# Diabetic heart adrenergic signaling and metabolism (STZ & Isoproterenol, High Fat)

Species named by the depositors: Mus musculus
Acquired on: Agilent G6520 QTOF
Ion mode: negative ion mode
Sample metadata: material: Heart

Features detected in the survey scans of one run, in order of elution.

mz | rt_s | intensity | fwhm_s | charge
435.263 | 1321 | 1.3e3 | 19 | -
488.256 | 1321 | 1.1e3 | 18 | -
176.911 | 1321 | 1.0e3 | 6 | -
215.901 | 1321 | 8.6e2 | 135 | -
353.837 | 1321 | 7.6e2 | 23 | -
368.872 | 1321 | 7.0e2 | 12 | -
505.257 | 1322 | 9.2e2 | 20 | -
515.256 | 1322 | 8.5e2 | 39 | -
196.970 | 1324 | 1.2e3 | 10 | -
430.813 | 1324 | 7.5e2 | 16 | -
474.819 | 1325 | 1.3e3 | 52 | -
456.804 | 1325 | 8.3e2 | 9 | -
1009.963 | 1325 | 7.5e2 | 144 | -
176.968 | 1326 | 7.0e2 | 30 | -
253.003 | 1327 | 8.5e2 | 27 | -
346.862 | 1327 | 7.8e2 | 43 | 3
212.920 | 1327 | 7.3e2 | 28 | -
501.243 | 1329 | 1.0e3 | 48 | -
176.911 | 1329 | 9.8e2 | 20 | -
364.216 | 1329 | 7.4e2 | 30 | -
316.871 | 1329 | 7.3e2 | 12 | -
254.948 | 1330 | 8.9e2 | 7 | -
477.251 | 1333 | 1.0e3 | 22 | -
459.286 | 1333 | 7.8e2 | 28 | -
444.221 | 1334 | 1.1e3 | 31 | -
476.305 | 1334 | 8.7e2 | 28 | -
211.062 | 1335 | 7.5e2 | 18 | -
318.869 | 1336 | 1.1e3 | 103 | -
465.230 | 1336 | 8.1e2 | 34 | -
318.131 | 1337 | 8.9e2 | 33 | -
475.276 | 1338 | 8.8e2 | 22 | -
380.884 | 1339 | 1.3e3 | 24 | -
456.806 | 1339 | 7.8e2 | 6 | -
490.265 | 1340 | 7.3e2 | 54 | -
404.211 | 1341 | 7.2e2 | 60 | -
192.058 | 1343 | 8.7e2 | 39 | -
260.904 | 1344 | 1.4e3 | 111 | -
325.003 | 1344 | 1.1e3 | 33 | -
361.169 | 1344 | 7.6e2 | 71 | -
463.248 | 1345 | 1.4e3 | 64 | -
198.892 | 1345 | 7.5e2 | 5 | -
176.903 | 1346 | 1.0e3 | 11 | -
439.854 | 1346 | 9.2e2 | 52 | -
116.919 | 1346 | 7.8e2 | 6 | -
276.916 | 1348 | 9.7e2 | 22 | -
491.249 | 1348 | 7.5e2 | 10 | -
505.247 | 1349 | 8.4e2 | 9 | -
488.260 | 1350 | 1.1e3 | 13 | -
515.255 | 1350 | 8.0e2 | 14 | -
146.018 | 1350 | 7.1e2 | 45 | -
350.842 | 1352 | 8.8e2 | 62 | -
196.979 | 1353 | 9.8e2 | 25 | -
197.945 | 1354 | 8.2e2 | 26 | -
211.918 | 1354 | 7.2e2 | 35 | -
270.880 | 1355 | 9.4e2 | 12 | -
444.846 | 1356 | 7.3e2 | 14 | -
249.024 | 1356 | 7.1e2 | 22 | -
418.223 | 1361 | 8.0e2 | 23 | -
270.920 | 1362 | 7.3e2 | 7 | -
503.252 | 1363 | 1.2e3 | 187 | -
253.007 | 1363 | 9.0e2 | 12 | -
380.888 | 1364 | 1.3e3 | 38 | -
462.253 | 1364 | 8.8e2 | 11 | -
313.891 | 1365 | 1.3e3 | 151 | -
318.872 | 1365 | 9.8e2 | 8 | -
176.915 | 1365 | 9.6e2 | 23 | -
273.867 | 1365 | 7.2e2 | 42 | -
176.969 | 1367 | 8.4e2 | 17 | -
505.248 | 1367 | 8.1e2 | 15 | -
347.191 | 1368 | 7.6e2 | 7 | -
211.916 | 1369 | 7.8e2 | 16 | -
959.934 | 1371 | 9.8e2 | 136 | -
177.028 | 1372 | 7.4e2 | 20 | -
500.816 | 1378 | 1.2e3 | 55 | -
176.914 | 1378 | 1.1e3 | 9 | -
318.133 | 1378 | 8.6e2 | 29 | -
249.024 | 1379 | 9.2e2 | 18 | -
318.870 | 1380 | 1.3e3 | 45 | -
477.246 | 1380 | 1.0e3 | 77 | -
439.854 | 1382 | 1.2e3 | 97 | -
134.963 | 1383 | 8.0e2 | 29 | -
473.252 | 1383 | 7.2e2 | 18 | -
412.803 | 1384 | 1.2e3 | 149 | -
416.246 | 1385 | 9.9e2 | 10 | -
177.024 | 1385 | 8.5e2 | 7 | -
416.250 | 1386 | 9.0e2 | 50 | -
505.252 | 1386 | 7.4e2 | 13 | -
273.866 | 1387 | 7.3e2 | 34 | -
192.058 | 1389 | 8.8e2 | 49 | -
358.862 | 1389 | 8.4e2 | 99 | -
711.910 | 1389 | 8.0e2 | 108 | -
334.126 | 1389 | 7.5e2 | 26 | -
491.244 | 1389 | 7.1e2 | 16 | -
490.271 | 1390 | 7.3e2 | 5 | -
807.963 | 1391 | 1.4e3 | 13 | -
197.944 | 1391 | 9.1e2 | 27 | -
966.962 | 1391 | 7.6e2 | 129 | -
254.945 | 1392 | 9.8e2 | 52 | -
176.967 | 1392 | 7.6e2 | 5 | -
534.785 | 1393 | 1.0e3 | 56 | -
332.899 | 1393 | 8.0e2 | 10 | -
235.911 | 1394 | 8.5e2 | 9 | -
254.890 | 1395 | 7.6e2 | 23 | -
462.254 | 1395 | 7.4e2 | 21 | -
290.889 | 1397 | 1.1e3 | 14 | -
120.028 | 1398 | 7.0e2 | 23 | -
197.947 | 1400 | 7.5e2 | 11 | -
253.004 | 1402 | 9.6e2 | 32 | -
152.929 | 1402 | 7.7e2 | 7 | -
476.818 | 1402 | 7.2e2 | 44 | -
473.257 | 1404 | 7.8e2 | 9 | -
212.916 | 1404 | 7.4e2 | 12 | -
317.869 | 1405 | 7.5e2 | 10 | -
350.840 | 1406 | 9.5e2 | 30 | -
332.895 | 1406 | 8.5e2 | 39 | -
268.887 | 1407 | 1.2e3 | 35 | -
255.218 | 1407 | 7.9e2 | 75 | -
350.843 | 1409 | 9.2e2 | 7 | -
208.058 | 1410 | 8.9e2 | 37 | -
176.968 | 1411 | 7.4e2 | 16 | -
192.057 | 1412 | 8.2e2 | 22 | -
1121.975 | 1413 | 9.6e2 | 130 | -
235.910 | 1414 | 1.1e3 | 16 | -
432.241 | 1414 | 8.4e2 | 28 | -
195.020 | 1414 | 7.1e2 | 35 | -
332.898 | 1417 | 7.7e2 | 11 | -
439.849 | 1420 | 1.0e3 | 6 | -
255.215 | 1421 | 7.1e2 | 6 | -
365.870 | 1422 | 1.2e3 | 42 | -
313.894 | 1422 | 1.0e3 | 7 | -
318.130 | 1423 | 7.2e2 | 13 | -
255.220 | 1425 | 9.4e2 | 18 | -
462.244 | 1425 | 8.0e2 | 18 | -
138.928 | 1426 | 1.0e3 | 9 | -
412.807 | 1426 | 8.9e2 | 10 | -
141.005 | 1426 | 7.1e2 | 24 | -
290.890 | 1427 | 1.3e3 | 19 | -
332.893 | 1427 | 8.3e2 | 13 | -
177.029 | 1427 | 8.2e2 | 8 | -
463.246 | 1428 | 1.1e3 | 23 | -
254.944 | 1428 | 9.7e2 | 7 | -
176.967 | 1431 | 7.5e2 | 26 | -
408.259 | 1431 | 7.5e2 | 85 | -
235.909 | 1432 | 1.0e3 | 42 | -
432.239 | 1432 | 7.9e2 | 6 | -
290.887 | 1433 | 1.2e3 | 15 | -
275.091 | 1433 | 1.1e3 | 149 | -
316.868 | 1433 | 8.1e2 | 46 | -
176.912 | 1435 | 1.2e3 | 11 | -
441.851 | 1435 | 8.8e2 | 63 | -
488.264 | 1435 | 7.3e2 | 7 | -
1004.967 | 1435 | 7.3e2 | 123 | -
216.901 | 1436 | 9.4e2 | 56 | -
356.977 | 1437 | 8.1e2 | 43 | -
215.900 | 1438 | 8.8e2 | 57 | -
211.918 | 1438 | 7.9e2 | 25 | -
518.825 | 1439 | 1.3e3 | 94 | -
462.250 | 1439 | 8.1e2 | 22 | -
473.252 | 1439 | 7.5e2 | 32 | -
318.869 | 1441 | 1.3e3 | 66 | -
434.274 | 1441 | 8.6e2 | 63 | -
325.001 | 1442 | 9.7e2 | 45 | -
173.063 | 1442 | 9.2e2 | 8 | -
253.005 | 1442 | 8.8e2 | 24 | -
177.028 | 1446 | 1.0e3 | 15 | -
176.914 | 1448 | 1.2e3 | 19 | -
253.008 | 1448 | 8.8e2 | 11 | -
477.244 | 1448 | 8.6e2 | 39 | -
120.029 | 1448 | 7.1e2 | 27 | -
475.819 | 1449 | 1.0e3 | 85 | -
254.892 | 1449 | 7.9e2 | 9 | -
435.259 | 1449 | 7.9e2 | 54 | -
208.057 | 1450 | 1.1e3 | 19 | -
390.233 | 1451 | 8.5e2 | 58 | -
134.885 | 1451 | 7.1e2 | 47 | -
268.885 | 1452 | 1.3e3 | 67 | -
514.924 | 1456 | 8.7e2 | 131 | -
249.021 | 1456 | 8.5e2 | 21 | -
316.864 | 1458 | 9.9e2 | 7 | -
176.968 | 1458 | 7.3e2 | 29 | -
316.870 | 1459 | 8.4e2 | 16 | -
331.904 | 1459 | 7.5e2 | 12 | -
197.943 | 1460 | 7.2e2 | 11 | -
414.841 | 1460 | 7.1e2 | 7 | -
488.255 | 1460 | 7.1e2 | 10 | -
275.094 | 1462 | 9.6e2 | 10 | -
216.901 | 1462 | 8.7e2 | 15 | -
441.855 | 1462 | 7.1e2 | 10 | -
290.889 | 1463 | 1.3e3 | 24 | -
176.917 | 1463 | 1.2e3 | 13 | -
447.248 | 1464 | 1.0e3 | 16 | -
334.127 | 1464 | 7.5e2 | 14 | -
535.784 | 1465 | 9.3e2 | 78 | -
313.892 | 1466 | 1.2e3 | 44 | -
254.946 | 1466 | 1.0e3 | 17 | -
500.815 | 1469 | 1.3e3 | 162 | 1
192.057 | 1469 | 8.1e2 | 55 | -
254.890 | 1471 | 7.6e2 | 33 | -
152.929 | 1473 | 7.6e2 | 54 | -
290.887 | 1474 | 1.3e3 | 25 | -
